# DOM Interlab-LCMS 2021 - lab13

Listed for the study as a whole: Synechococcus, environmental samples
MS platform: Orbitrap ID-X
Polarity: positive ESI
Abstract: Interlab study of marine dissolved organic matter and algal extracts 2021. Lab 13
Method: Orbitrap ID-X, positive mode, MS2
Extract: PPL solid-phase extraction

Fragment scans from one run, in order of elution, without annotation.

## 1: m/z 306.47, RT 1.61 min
(96.18 49)
(137.20 64)
(171.31 22)
(173.54 22)
(173.55 26)
(173.89 9)
(182.21 10)
(183.08 9)
(209.09 15)
(229.32 30)
(261.38 26)
(262.40 17)
(274.42 50)
(288.41 25)
(288.44 24)
(289.37 20)
(289.40 117)
(306.44 220)
(306.47 1000)
(306.51 180)

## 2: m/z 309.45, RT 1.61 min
(59.11 292)
(84.13 251)
(123.17 174)
(126.18 250)
(135.18 280)
(136.21 389)
(161.26 606)
(173.54 242)
(177.23 170)
(182.26 266)
(192.33 465)
(206.32 291)
(209.32 267)
(229.21 256)
(236.35 322)
(247.15 151)
(265.38 281)
(278.40 1000)
(292.41 254)
(292.44 258)
(293.40 472)

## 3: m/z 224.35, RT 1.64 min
(57.00 76)
(58.12 39)
(73.01 95)
(79.13 62)
(91.04 56)
(91.14 30)
(93.16 180)
(110.21 53)
(114.08 1000)
(121.18 75)
(132.11 548)
(142.10 362)
(155.14 66)
(156.13 65)
(160.13 589)
(165.22 127)
(178.13 46)
(183.17 68)
(201.17 41)
(206.36 32)
(224.35 412)
(224.39 570)

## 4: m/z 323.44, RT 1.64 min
(87.13 41)
(97.12 21)
(99.14 39)
(108.10 20)
(161.27 34)
(173.54 74)
(243.38 237)
(260.35 35)
(261.38 114)
(277.39 55)
(278.34 25)
(283.41 33)
(289.20 21)
(305.42 209)
(305.45 100)
(306.40 53)
(306.42 34)
(323.44 1000)
(323.48 763)
(323.52 196)

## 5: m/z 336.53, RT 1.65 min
(85.11 46)
(89.15 45)
(99.14 70)
(110.17 34)
(111.15 46)
(144.24 96)
(155.19 43)
(160.26 70)
(162.27 1000)
(163.28 46)
(169.22 35)
(173.54 47)
(304.48 308)
(305.48 35)
(319.45 117)
(336.44 63)
(336.48 238)
(336.51 575)
(336.54 762)

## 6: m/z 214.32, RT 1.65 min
(74.10 114)
(80.13 216)
(90.99 169)
(95.18 167)
(122.22 482)
(126.18 100)
(132.06 322)
(132.11 1000)
(150.09 346)
(150.13 218)
(150.24 154)
(154.24 103)
(155.14 510)
(168.27 585)
(173.17 425)
(196.29 151)
(214.30 133)
(214.32 628)
(214.36 442)
(214.37 106)
(214.39 138)
(214.47 197)

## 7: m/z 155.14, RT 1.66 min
(67.12 49)
(71.12 31)
(73.01 975)
(81.15 58)
(91.04 870)
(95.14 73)
(109.07 192)
(114.08 1000)
(125.13 75)
(127.20 48)
(132.10 623)
(155.14 66)
(155.27 82)

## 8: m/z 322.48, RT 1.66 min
(76.93 20)
(99.09 23)
(124.20 41)
(127.16 33)
(130.21 42)
(135.18 35)
(136.84 20)
(152.22 46)
(173.54 47)
(173.55 76)
(195.26 43)
(243.38 196)
(261.38 117)
(277.39 57)
(281.25 22)
(281.39 35)
(304.46 61)
(305.41 184)
(305.45 55)
(322.45 235)
(322.48 995)
(322.52 1000)

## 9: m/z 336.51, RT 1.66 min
(83.13 31)
(89.15 41)
(99.14 51)
(144.24 103)
(160.26 78)
(162.27 1000)
(163.28 38)
(273.14 31)
(304.48 315)
(319.45 68)
(336.44 33)
(336.48 188)
(336.51 604)
(336.54 757)

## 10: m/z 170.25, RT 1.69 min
(55.11 192)
(55.99 94)
(56.11 101)
(60.10 206)
(69.10 62)
(82.15 272)
(83.13 1000)
(84.13 946)
(86.15 206)
(98.16 159)
(110.17 376)
(111.15 612)
(115.09 266)
(126.18 188)
(128.20 718)
(129.08 133)
(147.11 73)
(152.22 105)
(170.25 153)
(170.26 145)
(170.29 86)

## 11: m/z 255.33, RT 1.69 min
(58.12 93)
(74.13 31)
(81.15 33)
(130.19 139)
(133.18 79)
(144.19 60)
(146.20 71)
(147.21 77)
(158.24 230)
(159.23 530)
(160.23 95)
(173.54 52)
(176.27 563)
(208.25 316)
(237.27 20)
(237.30 87)
(238.29 422)
(255.30 56)
(255.33 256)
(255.39 241)
(255.42 1000)

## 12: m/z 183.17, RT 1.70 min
(57.00 147)
(73.01 217)
(91.04 110)
(95.18 43)
(114.08 1000)
(119.09 54)
(123.20 68)
(124.20 37)
(132.11 557)
(142.10 112)
(155.14 63)
(160.13 187)
(183.20 64)
(183.29 101)

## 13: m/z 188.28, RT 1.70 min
(55.11 131)
(56.11 74)
(60.10 297)
(69.10 52)
(82.15 265)
(83.13 1000)
(84.13 979)
(85.11 34)
(86.15 186)
(98.16 155)
(110.17 310)
(111.15 812)
(126.18 453)
(128.20 983)
(152.22 121)
(170.25 807)
(188.28 99)
(188.29 94)

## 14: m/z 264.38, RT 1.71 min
(69.10 10)
(85.11 10)
(127.16 12)
(152.22 21)
(154.20 13)
(160.27 38)
(196.29 60)
(200.31 34)
(203.30 49)
(204.30 28)
(218.33 109)
(220.35 26)
(228.33 57)
(232.35 24)
(246.36 277)
(246.39 36)
(264.35 39)
(264.38 1000)
(264.42 720)
(264.46 135)

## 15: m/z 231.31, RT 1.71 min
(69.14 41)
(81.15 28)
(83.13 30)
(85.04 34)
(93.16 59)
(97.12 27)
(97.16 46)
(107.19 29)
(111.15 54)
(121.22 30)
(135.25 66)
(139.21 27)
(139.25 49)
(144.14 15)
(150.09 28)
(153.28 28)
(168.12 36)
(173.54 50)
(184.12 13)
(231.31 1000)
(231.34 122)
(231.38 197)

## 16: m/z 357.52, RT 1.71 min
(85.11 21)
(94.99 21)
(127.16 21)
(138.19 29)
(146.85 31)
(146.86 25)
(173.54 29)
(251.35 43)
(282.40 82)
(283.41 107)
(294.39 30)
(297.44 115)
(310.42 120)
(311.43 99)
(322.41 33)
(323.40 23)
(340.44 55)
(341.46 36)
(342.48 62)
(357.50 61)
(357.52 1000)
(357.57 59)

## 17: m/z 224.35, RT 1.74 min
(57.00 67)
(58.12 44)
(73.01 101)
(79.13 52)
(91.04 58)
(91.14 46)
(93.16 200)
(110.21 42)
(114.08 1000)
(121.18 77)
(132.11 523)
(142.10 360)
(155.14 54)
(156.13 60)
(160.13 602)
(165.22 141)
(178.13 37)
(183.17 63)
(201.17 41)
(224.30 31)
(224.35 420)
(224.39 558)

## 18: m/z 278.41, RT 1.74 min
(85.11 23)
(111.15 30)
(116.08 19)
(149.17 30)
(151.21 31)
(163.25 75)
(166.25 56)
(173.55 44)
(201.24 44)
(214.19 20)
(218.33 33)
(219.27 160)
(228.35 30)
(232.35 38)
(232.36 30)
(260.37 35)
(260.39 61)
(261.38 40)
(278.38 85)
(278.41 1000)
(278.45 864)
(278.49 86)

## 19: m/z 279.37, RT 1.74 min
(57.13 43)
(136.21 25)
(149.17 217)
(172.09 21)
(201.25 112)
(205.30 21)
(215.33 22)
(216.13 27)
(216.15 18)
(217.35 25)
(219.27 404)
(219.33 20)
(233.32 22)
(233.36 35)
(243.35 49)
(261.35 25)
(261.38 133)
(262.37 24)
(279.37 1000)
(279.41 513)
(279.45 113)
(279.48 80)

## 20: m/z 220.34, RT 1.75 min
(60.10 29)
(69.10 5)
(82.15 26)
(83.13 82)
(84.13 71)
(85.11 5)
(110.17 28)
(111.15 77)
(115.09 12)
(126.18 55)
(128.20 105)
(133.22 30)
(138.12 7)
(170.25 156)
(188.28 32)
(188.29 29)
(220.28 6)
(220.31 69)
(220.33 28)
(220.35 1000)
(220.39 133)

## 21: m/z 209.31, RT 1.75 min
(59.11 425)
(85.04 601)
(86.05 109)
(87.13 764)
(89.15 329)
(103.07 181)
(103.14 1000)
(103.18 108)
(127.10 80)
(135.21 108)
(149.24 261)
(163.26 347)
(168.13 70)
(173.54 101)
(191.27 96)
(209.30 174)
(209.31 108)
(209.32 312)
(209.34 686)
(209.34 94)
(209.36 200)
(209.38 172)

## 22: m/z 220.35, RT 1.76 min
(60.10 27)
(69.10 7)
(82.15 20)
(83.13 67)
(84.13 67)
(86.01 4)
(105.98 4)
(110.17 21)
(111.15 59)
(115.09 12)
(126.18 41)
(128.20 78)
(133.22 39)
(138.12 5)
(170.25 132)
(188.28 27)
(188.29 33)
(220.28 6)
(220.31 63)
(220.33 33)
(220.35 1000)
(220.39 122)

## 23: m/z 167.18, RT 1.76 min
(57.02 85)
(57.09 63)
(75.12 39)
(79.13 63)
(80.13 47)
(85.04 1000)
(93.16 57)
(103.07 234)
(107.17 82)
(107.19 108)
(109.17 46)
(121.10 74)
(121.22 52)
(126.11 31)
(135.19 208)
(139.21 50)
(149.17 45)
(149.24 74)
(167.24 70)
(167.25 212)
(167.27 97)
(167.28 42)

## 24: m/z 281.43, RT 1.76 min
(74.10 19)
(136.21 75)
(151.22 31)
(178.26 45)
(194.12 18)
(194.31 52)
(197.24 14)
(217.17 17)
(219.33 24)
(221.35 26)
(224.31 48)
(236.36 107)
(240.36 37)
(245.37 355)
(249.33 32)
(263.36 50)
(263.40 278)
(281.39 140)
(281.43 1000)
(281.47 55)

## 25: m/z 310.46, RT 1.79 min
(59.11 14)
(135.18 14)
(161.26 30)
(169.22 6)
(173.54 12)
(177.23 7)
(236.35 30)
(251.35 12)
(265.38 14)
(278.40 86)
(292.41 12)
(292.44 13)
(292.48 13)
(293.40 31)
(293.44 12)
(310.43 31)
(310.46 1000)
(310.51 196)
(310.54 19)

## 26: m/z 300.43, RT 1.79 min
(70.13 24)
(124.16 19)
(126.18 25)
(142.19 19)
(173.11 15)
(173.54 43)
(179.30 80)
(192.07 18)
(208.30 21)
(209.09 17)
(226.37 178)
(237.11 13)
(240.40 33)
(246.39 53)
(254.13 17)
(257.42 20)
(264.42 83)
(282.41 237)
(300.43 1000)
(300.46 98)
(300.48 221)
(300.51 160)

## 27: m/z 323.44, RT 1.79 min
(69.10 27)
(85.04 26)
(85.11 57)
(111.15 100)
(118.20 95)
(122.18 136)
(129.18 75)
(146.84 36)
(146.85 43)
(164.23 95)
(190.86 26)
(221.31 57)
(261.38 107)
(287.39 65)
(291.44 120)
(292.43 85)
(305.42 215)
(305.45 103)
(306.40 105)
(323.44 1000)
(323.48 875)
(323.52 220)

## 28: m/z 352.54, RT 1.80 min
(74.13 697)
(85.11 38)
(88.16 158)
(98.16 164)
(112.19 265)
(118.20 1000)
(132.23 141)
(142.23 112)
(160.26 154)
(173.55 76)
(174.28 393)
(320.49 121)
(335.46 112)
(352.49 77)
(352.52 463)
(352.55 333)
(352.56 118)

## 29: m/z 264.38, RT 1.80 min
(97.12 12)
(114.17 31)
(126.18 35)
(154.20 16)
(160.27 33)
(173.55 23)
(183.08 13)
(186.28 24)
(200.31 27)
(203.30 50)
(204.30 32)
(214.32 26)
(218.33 122)
(228.33 52)
(246.36 354)
(264.35 33)
(264.38 1000)
(264.42 623)
(264.46 208)

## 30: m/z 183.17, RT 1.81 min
(57.00 141)
(73.01 224)
(91.04 118)
(95.18 30)
(114.08 1000)
(119.09 73)
(123.20 69)
(132.11 537)
(142.10 124)
(155.14 71)
(160.13 169)
(183.28 32)
(183.29 32)

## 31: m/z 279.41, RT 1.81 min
(70.13 35)
(116.19 121)
(136.21 148)
(137.22 27)
(149.17 222)
(172.09 19)
(173.54 45)
(201.25 83)
(215.33 28)
(216.13 29)
(217.35 45)
(219.27 352)
(220.28 25)
(233.36 41)
(234.34 29)
(243.35 47)
(261.38 146)
(262.37 36)
(279.37 1000)
(279.41 500)
(279.45 113)
(279.48 47)

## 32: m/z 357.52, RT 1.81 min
(84.16 170)
(99.06 93)
(126.95 97)
(129.23 285)
(138.19 139)
(146.84 159)
(146.85 142)
(146.86 98)
(163.24 133)
(173.54 189)
(186.28 225)
(201.29 108)
(227.36 1000)
(231.26 102)
(261.37 128)
(271.40 967)
(272.40 181)
(279.36 149)
(300.47 450)
(325.41 261)
(343.44 149)
(344.50 279)

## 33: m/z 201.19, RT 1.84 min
(73.01 74)
(81.15 142)
(95.18 153)
(114.08 216)
(116.09 152)
(119.20 60)
(123.20 185)
(132.11 1000)
(133.09 93)
(134.12 87)
(137.23 64)
(150.13 616)
(151.23 149)
(156.13 140)
(160.13 294)
(173.17 85)
(173.54 78)
(178.13 100)
(178.16 226)
(201.23 69)
(201.30 71)
(201.35 95)

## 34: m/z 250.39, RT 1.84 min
(88.13 60)
(105.14 63)
(124.10 19)
(146.20 152)
(168.13 24)
(173.54 43)
(176.28 35)
(182.22 14)
(204.28 99)
(204.34 44)
(206.32 38)
(232.31 219)
(232.33 113)
(232.36 70)
(233.32 64)
(250.27 27)
(250.33 67)
(250.35 210)
(250.37 130)
(250.39 1000)
(250.43 329)

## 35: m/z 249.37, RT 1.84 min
(59.11 276)
(88.13 290)
(99.08 40)
(146.20 1000)
(151.24 66)
(188.10 85)
(189.33 40)
(201.30 52)
(205.30 51)
(205.34 48)
(215.29 56)
(219.29 45)
(219.33 76)
(233.31 79)
(233.32 238)
(233.36 163)
(234.31 48)
(234.34 54)

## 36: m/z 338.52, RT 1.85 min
(60.10 79)
(74.13 157)
(85.11 83)
(87.13 256)
(98.16 146)
(115.15 36)
(127.16 43)
(130.22 671)
(139.18 36)
(146.23 218)
(160.26 196)
(173.55 115)
(251.19 38)
(288.43 155)
(306.46 1000)
(321.43 206)
(321.46 108)
(338.50 514)
(338.51 235)
(338.53 856)
(338.57 173)

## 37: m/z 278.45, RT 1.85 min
(116.19 25)
(136.21 24)
(149.17 22)
(162.25 13)
(163.25 15)
(166.25 16)
(173.55 14)
(201.25 27)
(214.13 12)
(214.15 11)
(214.18 9)
(218.33 11)
(219.27 79)
(243.35 14)
(246.36 11)
(246.38 11)
(260.39 12)
(261.38 31)
(278.38 21)
(278.41 282)
(278.45 1000)
(278.49 39)

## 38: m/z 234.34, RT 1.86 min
(70.10 30)
(74.13 52)
(108.07 28)
(110.17 39)
(128.20 60)
(142.23 63)
(160.26 89)
(170.25 59)
(171.08 32)
(188.29 378)
(189.11 91)
(190.31 55)
(194.12 100)
(202.31 66)
(206.32 53)
(212.15 184)
(216.32 56)
(217.31 34)
(234.31 33)
(234.34 951)
(234.38 1000)
(234.42 92)

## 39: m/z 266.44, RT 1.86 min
(113.14 17)
(136.20 95)
(144.87 10)
(162.24 169)
(164.31 65)
(173.54 38)
(188.24 103)
(206.27 120)
(206.32 48)
(220.35 26)
(222.41 41)
(248.34 35)
(248.37 60)
(249.32 11)
(249.37 39)
(266.33 10)
(266.35 176)
(266.37 84)
(266.40 260)
(266.44 1000)
(266.48 128)

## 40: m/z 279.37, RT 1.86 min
(70.13 30)
(95.18 18)
(116.19 77)
(127.16 12)
(136.21 99)
(149.17 168)
(152.22 22)
(201.25 85)
(215.33 35)
(216.13 24)
(217.35 45)
(219.27 297)
(220.28 13)
(233.36 43)
(243.35 51)
(247.35 22)
(261.38 130)
(262.37 26)
(279.37 1000)
(279.41 470)
(279.45 388)
(279.48 59)

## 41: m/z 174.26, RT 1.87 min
(60.68 16)
(62.05 11)
(84.13 15)
(86.15 21)
(98.13 11)
(103.88 13)
(130.19 242)
(131.10 13)
(131.20 52)
(132.21 35)
(146.20 20)
(156.24 27)
(158.22 27)
(159.23 208)
(160.83 12)
(174.23 18)
(174.26 1000)
(174.28 24)
(174.30 72)

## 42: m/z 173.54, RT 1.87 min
(53.09 118)
(67.12 229)
(71.12 179)
(73.01 252)
(81.15 121)
(83.13 154)
(85.15 219)
(90.99 190)
(91.04 208)
(95.14 144)
(111.15 122)
(113.17 174)
(114.08 369)
(130.19 1000)
(131.20 131)
(132.06 132)
(132.11 396)
(132.21 127)
(150.09 124)
(159.23 821)
(173.25 135)
(173.54 156)

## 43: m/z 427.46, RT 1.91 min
(129.18 21)
(212.27 27)
(213.30 20)
(223.33 16)
(239.34 19)
(241.36 21)
(244.32 29)
(253.37 21)
(257.33 23)
(269.38 453)
(270.38 39)
(271.40 196)
(272.40 24)
(283.41 19)
(285.39 39)
(299.42 57)
(300.43 25)
(427.46 1000)

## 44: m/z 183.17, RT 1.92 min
(57.00 143)
(73.01 199)
(81.15 31)
(91.04 115)
(95.18 37)
(114.08 1000)
(119.09 68)
(123.20 84)
(124.20 105)
(132.11 526)
(142.10 124)
(155.14 59)
(160.13 206)
(183.29 36)

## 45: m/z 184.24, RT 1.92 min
(66.10 129)
(78.11 131)
(87.13 56)
(96.14 40)
(106.13 307)
(110.17 43)
(114.08 99)
(115.08 33)
(124.16 68)
(124.20 75)
(124.23 70)
(125.18 40)
(128.18 68)
(142.19 1000)
(142.23 56)
(152.26 211)
(166.25 35)
(170.21 933)
(184.24 326)
(184.28 82)
(184.32 301)
(184.35 70)

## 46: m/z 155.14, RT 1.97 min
(67.12 75)
(73.01 1000)
(73.15 69)
(81.15 61)
(85.15 40)
(91.04 792)
(95.14 136)
(95.18 60)
(109.07 183)
(109.17 63)
(109.21 51)
(114.08 992)
(114.20 247)
(127.20 72)
(132.10 648)
(150.13 33)
(155.14 76)
(155.22 56)
(155.27 37)
(155.31 91)

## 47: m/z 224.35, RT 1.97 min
(57.00 81)
(58.12 36)
(73.01 46)
(79.13 52)
(91.04 34)
(91.14 30)
(93.16 168)
(98.07 87)
(114.08 1000)
(121.18 68)
(132.11 150)
(142.10 541)
(156.13 33)
(160.13 204)
(165.22 107)
(224.31 39)
(224.35 316)
(224.36 45)
(224.39 507)

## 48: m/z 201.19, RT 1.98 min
(67.12 73)
(73.01 98)
(81.15 190)
(95.18 237)
(105.17 87)
(114.08 189)
(116.09 142)
(121.22 76)
(123.20 315)
(132.10 1000)
(133.09 72)
(134.12 84)
(137.23 84)
(150.13 641)
(151.22 196)
(156.13 147)
(160.13 232)
(173.17 113)
(178.13 97)
(178.16 249)
(201.30 166)
(201.35 131)

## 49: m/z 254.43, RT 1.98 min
(85.04 13)
(91.04 14)
(91.12 17)
(112.20 27)
(123.23 21)
(127.11 11)
(144.14 11)
(168.30 60)
(173.54 20)
(180.32 37)
(194.27 20)
(198.28 182)
(208.34 19)
(231.22 29)
(236.33 31)
(236.36 25)
(236.40 114)
(237.36 18)
(254.35 38)
(254.39 181)
(254.43 1000)
(254.46 145)

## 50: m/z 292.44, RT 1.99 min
(85.11 14)
(96.18 48)
(104.13 12)
(111.15 16)
(127.16 11)
(159.22 36)
(173.54 31)
(228.36 31)
(232.33 16)
(232.36 15)
(239.29 10)
(251.29 27)
(256.39 17)
(257.35 18)
(269.16 19)
(274.38 27)
(274.41 155)
(275.37 49)
(275.41 22)
(292.41 176)
(292.44 1000)
(292.48 485)

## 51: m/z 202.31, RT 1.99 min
(55.07 57)
(55.11 256)
(59.11 168)
(72.12 207)
(83.13 1000)
(85.04 90)
(86.15 356)
(93.91 48)
(110.17 253)
(111.15 438)
(115.06 52)
(125.18 276)
(128.20 367)
(132.11 118)
(142.23 196)
(156.92 45)
(173.54 210)
(202.29 506)
(202.31 290)
(202.32 338)
(202.34 191)
(202.38 172)

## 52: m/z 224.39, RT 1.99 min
(57.00 80)
(58.12 40)
(73.01 62)
(79.13 75)
(91.04 39)
(91.14 41)
(93.16 222)
(98.07 83)
(114.08 1000)
(121.18 73)
(132.11 169)
(138.10 34)
(142.10 543)
(156.13 35)
(160.13 244)
(165.22 156)
(224.31 56)
(224.35 384)
(224.36 58)
(224.39 627)

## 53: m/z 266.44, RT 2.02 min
(59.11 17)
(85.11 8)
(164.31 45)
(173.54 40)
(204.30 19)
(206.32 45)
(222.33 17)
(222.41 18)
(248.34 16)
(248.37 30)
(248.41 18)
(249.37 28)
(266.37 59)
(266.39 46)
(266.40 210)
(266.44 1000)
(266.48 161)

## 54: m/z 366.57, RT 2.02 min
(74.13 100)
(81.11 32)
(85.11 60)
(88.16 59)
(100.17 266)
(112.19 82)
(156.26 53)
(173.54 129)
(174.29 1000)
(175.29 52)
(321.43 49)
(334.52 74)
(349.45 96)
(349.49 103)
(366.48 54)
(366.52 176)
(366.55 403)
(366.58 347)

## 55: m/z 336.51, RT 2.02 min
(89.15 29)
(127.16 21)
(139.18 25)
(146.84 26)
(146.85 23)
(151.25 30)
(154.20 20)
(241.34 32)
(259.36 42)
(275.41 37)
(277.39 35)
(287.39 38)
(301.42 73)
(305.42 54)
(318.49 33)
(319.41 40)
(319.44 149)
(336.36 30)
(336.44 60)
(336.48 172)
(336.51 1000)
(336.55 251)

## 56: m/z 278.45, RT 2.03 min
(149.17 18)
(155.09 6)
(162.25 13)
(166.25 10)
(170.10 5)
(173.12 6)
(173.54 15)
(189.23 6)
(201.25 4)
(214.13 7)
(214.15 8)
(215.24 12)
(219.27 86)
(232.21 4)
(232.33 13)
(233.26 12)
(260.35 37)
(261.38 15)
(278.38 46)
(278.41 169)
(278.45 1000)
(278.49 30)

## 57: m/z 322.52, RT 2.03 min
(81.11 6)
(85.11 10)
(123.23 42)
(138.19 23)
(140.25 11)
(168.23 10)
(173.55 21)
(192.36 32)
(274.87 5)
(277.39 16)
(290.45 16)
(304.46 11)
(304.49 22)
(305.42 39)
(305.45 16)
(322.45 49)
(322.46 19)
(322.48 157)
(322.52 1000)

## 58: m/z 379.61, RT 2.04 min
(71.16 58)
(105.14 54)
(173.55 62)
(176.27 57)
(204.28 38)
(232.31 793)
(233.31 129)
(250.33 1000)
(251.34 159)
(361.50 46)
(362.48 114)
(363.48 39)
(379.49 37)
(379.53 228)
(379.57 184)

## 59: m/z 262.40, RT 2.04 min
(60.10 26)
(65.10 37)
(95.14 27)
(110.17 22)
(126.18 31)
(129.14 50)
(131.16 20)
(135.18 15)
(142.19 57)
(146.85 19)
(170.21 13)
(173.54 21)
(188.28 30)
(201.23 37)
(202.32 20)
(216.32 24)
(244.38 46)
(245.37 26)
(262.37 160)
(262.40 1000)
(262.44 333)
(262.51 21)

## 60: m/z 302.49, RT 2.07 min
(62.12 69)
(81.15 81)
(102.19 1000)
(123.24 261)
(128.23 42)
(302.44 50)
(302.50 778)
